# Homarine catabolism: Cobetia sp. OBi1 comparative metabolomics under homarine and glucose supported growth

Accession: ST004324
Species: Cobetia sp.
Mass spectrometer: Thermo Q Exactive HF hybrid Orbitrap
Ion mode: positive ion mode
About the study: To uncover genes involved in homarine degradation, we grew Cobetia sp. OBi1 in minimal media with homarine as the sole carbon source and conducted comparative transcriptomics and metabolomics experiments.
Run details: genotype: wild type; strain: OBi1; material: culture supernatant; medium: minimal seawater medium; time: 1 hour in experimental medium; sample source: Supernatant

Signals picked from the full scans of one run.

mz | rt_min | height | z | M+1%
235.081 | 7.70 | 2.9e4 | - | -
92.132 | 7.70 | 2.0e4 | - | -
153.103 | 7.70 | 1.7e4 | - | -
278.212 | 7.70 | 1.7e4 | - | -
140.034 | 7.71 | 5.4e4 | - | -
136.062 | 7.71 | 3.4e4 | - | -
150.103 | 7.71 | 3.3e4 | - | -
63.064 | 7.71 | 2.6e4 | - | -
429.017 | 7.71 | 2.6e4 | - | -
263.084 | 7.73 | 1.1e5 | - | -
93.138 | 7.73 | 6.3e4 | - | -
100.051 | 7.73 | 3.8e4 | - | -
244.191 | 7.73 | 3.8e4 | - | -
195.088 | 7.73 | 3.7e4 | - | -
136.087 | 7.73 | 3.6e4 | - | -
84.081 | 7.73 | 2.6e4 | - | -
158.097 | 7.73 | 2.5e4 | - | -
137.130 | 7.73 | 2.1e4 | - | -
150.113 | 7.73 | 1.9e4 | - | -
191.054 | 7.73 | 1.7e4 | - | -
279.060 | 7.74 | 9.0e4 | - | -
105.045 | 7.74 | 7.2e4 | - | -
382.176 | 7.74 | 4.5e4 | - | -
501.184 | 7.74 | 3.9e4 | - | -
184.072 | 7.74 | 3.4e4 | - | -
207.124 | 7.74 | 2.3e4 | - | -
344.299 | 7.74 | 1.9e4 | - | -
241.111 | 7.76 | 1.4e5 | - | -
212.075 | 7.76 | 6.0e4 | - | -
106.053 | 7.76 | 4.6e4 | - | -
246.170 | 7.76 | 2.5e4 | - | -
140.107 | 7.76 | 2.5e4 | - | -
97.065 | 7.76 | 2.4e4 | - | -
61.049 | 7.76 | 2.2e4 | - | -
302.306 | 7.76 | 2.2e4 | - | -
152.071 | 7.76 | 2.2e4 | - | -
126.078 | 7.78 | 3.8e4 | - | -
153.066 | 7.78 | 3.4e4 | - | -
169.061 | 7.78 | 2.8e4 | - | -
275.277 | 7.78 | 2.5e4 | - | -
211.170 | 7.78 | 2.4e4 | - | -
130.061 | 7.78 | 2.0e4 | - | -
300.159 | 7.79 | 1.5e5 | - | -
278.066 | 7.79 | 8.1e4 | - | -
479.201 | 7.79 | 5.1e4 | - | -
178.108 | 7.79 | 3.5e4 | - | -
160.097 | 7.79 | 3.1e4 | - | -
151.098 | 7.79 | 3.1e4 | - | -
151.087 | 7.79 | 2.7e4 | - | -
377.242 | 7.79 | 2.6e4 | - | -
361.184 | 7.79 | 2.6e4 | - | -
133.063 | 7.79 | 2.5e4 | - | -
230.093 | 7.79 | 2.5e4 | - | -
493.328 | 7.79 | 2.3e4 | - | -
202.217 | 7.79 | 2.1e4 | - | -
120.066 | 7.79 | 2.0e4 | - | -
332.186 | 7.79 | 2.0e4 | - | -
174.113 | 7.79 | 1.9e4 | - | -
227.857 | 7.79 | 1.9e4 | - | -
188.128 | 7.81 | 2.7e4 | - | -
317.084 | 7.81 | 2.5e4 | - | -
303.118 | 7.81 | 2.4e4 | - | -
62.983 | 7.81 | 2.4e4 | - | -
182.048 | 7.81 | 2.2e4 | - | -
352.260 | 7.81 | 2.0e4 | - | -
60.058 | 7.82 | 1.4e5 | - | -
186.186 | 7.82 | 3.3e4 | - | -
115.051 | 7.82 | 3.0e4 | - | -
129.139 | 7.82 | 2.2e4 | - | -
102.056 | 7.82 | 1.9e4 | - | -
75.101 | 7.84 | 1.5e5 | - | -
106.053 | 7.84 | 4.7e4 | - | -
133.063 | 7.84 | 2.7e4 | - | -
208.170 | 7.84 | 2.1e4 | - | -
101.080 | 7.84 | 2.1e4 | - | -
158.081 | 7.85 | 3.3e4 | - | -
299.155 | 7.85 | 2.9e4 | - | -
68.050 | 7.85 | 2.5e4 | - | -
217.089 | 7.85 | 2.5e4 | - | -
220.170 | 7.85 | 2.5e4 | - | -
106.066 | 7.85 | 2.0e4 | - | -
500.191 | 7.87 | 8.5e4 | - | -
134.081 | 7.87 | 8.3e4 | - | -
295.026 | 7.87 | 2.8e4 | - | -
172.153 | 7.87 | 2.4e4 | - | -
272.143 | 7.87 | 2.3e4 | - | -
180.069 | 7.87 | 1.9e4 | - | -
197.129 | 7.87 | 1.7e4 | - | -
60.058 | 7.88 | 1.1e5 | - | -
242.106 | 7.88 | 6.9e4 | - | -
737.286 | 7.88 | 4.5e4 | - | -
82.049 | 7.88 | 4.0e4 | - | -
183.965 | 7.88 | 3.9e4 | - | -
511.069 | 7.88 | 3.4e4 | - | -
148.112 | 7.88 | 2.7e4 | - | -
73.085 | 7.88 | 2.6e4 | - | -
342.203 | 7.88 | 1.9e4 | - | -
105.045 | 7.90 | 6.4e4 | - | -
108.081 | 7.90 | 5.9e4 | - | -
422.064 | 7.90 | 3.9e4 | - | -
